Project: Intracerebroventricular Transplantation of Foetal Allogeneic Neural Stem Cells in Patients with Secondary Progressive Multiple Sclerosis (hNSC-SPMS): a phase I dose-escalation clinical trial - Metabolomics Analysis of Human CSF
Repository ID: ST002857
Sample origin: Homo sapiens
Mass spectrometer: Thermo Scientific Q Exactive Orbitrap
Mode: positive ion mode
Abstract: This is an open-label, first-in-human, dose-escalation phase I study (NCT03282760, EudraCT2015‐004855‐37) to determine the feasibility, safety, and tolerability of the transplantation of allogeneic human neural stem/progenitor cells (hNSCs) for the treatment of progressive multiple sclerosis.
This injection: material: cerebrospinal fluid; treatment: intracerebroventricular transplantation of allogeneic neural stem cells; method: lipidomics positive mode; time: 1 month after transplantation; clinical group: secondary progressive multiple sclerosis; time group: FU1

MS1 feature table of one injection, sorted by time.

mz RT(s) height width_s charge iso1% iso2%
876.6230 17 2.0e5 7 - - -
738.6588 17 2.0e5 7 - - -
434.8034 17 1.9e5 7 - - -
414.9261 17 1.9e5 7 - - -
306.9065 17 1.8e5 9 - - -
506.8256 17 1.7e5 14 - - -
252.9170 17 1.7e5 7 - - -
948.7567 17 1.7e5 6 - - -
556.8850 17 1.7e5 7 - - -
820.6621 17 1.6e5 7 - - -
756.7112 17 1.6e5 9 - - -
296.8394 17 1.5e5 6 - - -
658.7634 17 1.4e5 6 - - -
576.7624 17 1.4e5 6 - - -
554.8881 17 1.3e5 7 - - -
388.9606 17 1.3e5 6 - - -
331.0022 18 2.6e5 14 - - -
460.8454 18 2.6e5 11 - - -
438.9708 18 2.4e5 12 - - -
970.8032 18 2.2e5 7 - - -
312.9881 18 2.2e5 14 - - -
832.8393 18 2.2e5 9 - - -
400.8896 18 2.1e5 11 - - -
946.7592 18 2.0e5 7 - - -
207.0145 18 2.0e5 7 - - -
890.7983 18 1.9e5 7 - - -
540.8514 18 1.8e5 9 - - -
600.8063 18 1.6e5 7 - - -
165.0135 18 1.5e5 12 - - -
356.9674 18 1.5e5 7 - - -
578.9324 18 1.5e5 9 - - -
378.8420 18 1.4e5 7 - - -
217.0062 18 1.4e5 7 - - -
444.7882 20 2.6e5 11 - - -
484.8902 20 2.4e5 12 - - -
552.9161 20 2.3e5 10 - - -
910.8480 20 2.1e5 7 - - -
774.8806 20 2.0e5 9 - - -
210.0502 20 2.0e5 11 - - -
994.8484 20 1.9e5 7 - - -
634.9189 20 1.8e5 9 - - -
482.8670 20 1.8e5 11 - - -
602.9766 20 1.8e5 11 - - -
329.0195 20 1.7e5 7 - - -
149.0186 20 1.7e5 16 - - -
197.1008 20 1.7e5 17 - - -
402.8867 20 1.7e5 11 - - -
542.8486 20 1.6e5 10 - - -
624.8515 20 1.6e5 9 - - -
622.8540 20 1.6e5 7 - - -
176.0659 20 1.6e5 12 - - -
748.7557 20 1.6e5 9 - - -
413.0053 20 1.3e5 12 - - -
286.9434 20 1.3e5 12 - - -
227.0503 20 1.2e5 10 - - -
690.7974 21 2.5e5 11 - - -
564.8956 21 2.4e5 11 - - -
368.9465 21 2.3e5 14 - - -
554.9999 21 2.3e5 5 - - -
688.7997 21 2.2e5 10 - - -
273.0433 21 2.2e5 11 - - -
606.7967 21 2.2e5 11 - - -
426.9308 21 2.0e5 5 - - -
566.8931 21 1.7e5 10 - - -
470.8299 21 1.6e5 14 - - -
342.9309 21 1.5e5 5 - - -
495.0083 21 1.4e5 6 - - -
577.0107 21 1.4e5 5 - - -
200.0406 21 1.1e5 7 - - -
450.9493 22 2.6e5 6 - - -
231.6633 22 2.4e5 6 - - -
508.9349 22 2.1e5 5 - - -
844.9347 22 2.0e5 4 - - -
582.9949 22 1.9e5 9 - - -
616.9923 22 1.9e5 5 - - -
386.8294 22 1.9e5 12 - - -
250.1776 22 1.9e5 13 - - -
452.9861 22 1.9e5 5 - - -
698.9945 22 1.8e5 4 - - -
636.9453 22 1.8e5 5 - - -
805.0424 22 1.7e5 7 - - -
395.0278 22 1.7e5 6 - - -
530.8727 22 1.6e5 6 - - -
322.9703 22 1.6e5 5 - - -
612.9009 22 1.5e5 7 - - -
328.9984 22 1.4e5 6 - - -
244.8707 22 1.4e5 5 - - -
472.9400 23 2.5e5 6 - - -
554.9427 23 2.5e5 5 - - -
500.9920 23 2.4e5 6 - - -
726.9352 23 2.4e5 6 - - -
191.0766 23 2.3e5 10 - - -
390.9364 23 2.2e5 5 - - -
366.8663 23 2.1e5 5 - - -
184.9773 23 2.0e5 7 - - -
418.9886 23 1.9e5 6 - - -
948.9830 23 1.7e5 9 - - -
808.9383 23 1.6e5 6 - - -
866.8979 23 1.5e5 5 - - -
664.9978 23 1.5e5 8 - - -
310.9046 23 1.4e5 4 - - -
441.2246 25 1.9e5 9 - - -
341.0337 25 1.7e5 6 - - -
399.1777 25 1.6e5 9 - - -
423.2136 25 1.3e5 10 - - -
415.0519 25 1.2e5 9 - - -
280.9615 25 7.5e4 5 - - -
258.9803 25 7.1e4 6 - - -
501.0863 26 2.4e5 26 1 41 35
286.9964 26 1.2e5 20 - - -
352.9680 26 1.1e5 9 - - -
307.0765 26 7.8e4 4 - - -
379.1305 26 6.5e4 10 - - -
302.9739 26 6.0e4 37 - - -
204.9933 27 5.7e4 46 - - -
651.1216 27 5.3e4 10 - - -
330.9566 27 4.4e4 10 - - -
649.1233 28 1.1e5 18 - - -
516.9739 28 7.2e4 19 - - -
427.0678 28 6.9e4 10 - - -
598.9770 28 6.5e4 18 - - -
614.9540 28 4.1e4 13 - - -
384.9767 28 4.0e4 9 - - -
556.9948 28 4.0e4 9 - - -
397.2007 30 2.4e5 5 - - -
295.1173 30 1.9e5 5 - - -
657.0184 30 1.6e5 15 1 28 21
135.0803 30 1.3e5 6 - - -
217.1045 30 1.1e5 49 - - -
762.9822 30 6.3e4 9 - - -
680.9795 30 6.3e4 14 - - -
345.9881 30 6.2e4 27 - - -
297.0063 30 5.5e4 11 - - -
273.1671 30 4.9e4 35 - - -
288.0300 30 4.4e4 9 - - -
321.0853 30 4.2e4 8 - - -
903.0266 30 4.1e4 9 - - -
261.1306 30 3.9e4 27 - - -
558.1714 30 3.7e4 42 - - -
451.0020 30 3.7e4 29 - - -
165.0007 30 3.3e4 8 - - -
575.0158 31 2.6e5 19 1 28 -
508.9901 31 2.0e5 22 - - -
590.9928 31 1.2e5 19 1 21 -
739.0209 31 1.0e5 15 - - -
672.9953 31 7.2e4 14 - - -
222.0050 31 7.0e4 51 - - -
419.2410 31 6.6e4 8 - - -
180.9783 31 5.8e4 65 - - -
844.9853 31 4.0e4 9 - - -
147.1127 31 3.7e4 19 - - -
699.0072 31 3.4e4 10 - - -
363.9548 32 5.5e4 35 - - -
821.0240 32 5.3e4 13 - - -
754.9975 32 5.2e4 13 - - -
617.0045 32 4.8e4 15 - - -
353.0696 33 1.2e5 8 - - -
360.9581 33 4.4e4 35 - - -
206.0273 35 8.5e4 44 - - -
241.0358 35 4.7e4 64 - - -
228.2685 35 4.5e4 9 - - -
427.9908 35 2.2e4 13 - - -
526.9628 35 1.8e4 9 - - -
412.0116 36 9.0e4 24 - - -
452.9978 36 7.7e4 23 - - -
535.0018 36 4.8e4 15 - - -
340.0538 37 1.0e5 8 - - -
183.0115 37 4.8e4 44 - - -
370.9952 37 4.7e4 23 - - -
457.1984 37 4.2e4 13 - - -
299.1571 37 2.4e4 9 - - -
489.0706 37 2.2e4 6 - - -
140.0681 37 2.1e4 9 - - -
424.2175 37 1.9e4 6 - - -
426.9870 39 1.7e5 32 - - -
355.0280 39 1.1e5 9 - - -
391.0910 39 4.0e4 11 - - -
505.1984 39 3.7e4 14 - - -
358.0662 39 2.6e4 10 - - -
154.1202 39 2.0e4 17 - - -
288.9919 40 1.3e5 37 - - -
286.0370 40 6.6e4 8 - - -
385.1193 40 4.8e4 6 - - -
487.2797 40 4.1e4 8 - - -
442.2276 40 2.0e4 10 - - -
309.2058 41 1.5e5 6 - - -
345.0466 41 1.2e5 8 - - -
279.0298 41 8.6e4 6 - - -
339.0424 41 7.6e4 9 - - -
331.1879 41 6.5e4 5 - - -
367.0410 41 5.7e4 6 - - -
301.0118 41 5.0e4 6 - - -
198.9889 41 4.9e4 41 - - -
367.0285 41 4.7e4 6 - - -
326.0644 41 4.6e4 8 - - -
361.0239 41 4.2e4 9 - - -
345.0589 41 3.5e4 5 - - -
362.9568 41 3.3e4 36 - - -
369.2618 41 2.7e4 6 - - -
280.9540 41 1.7e4 9 - - -
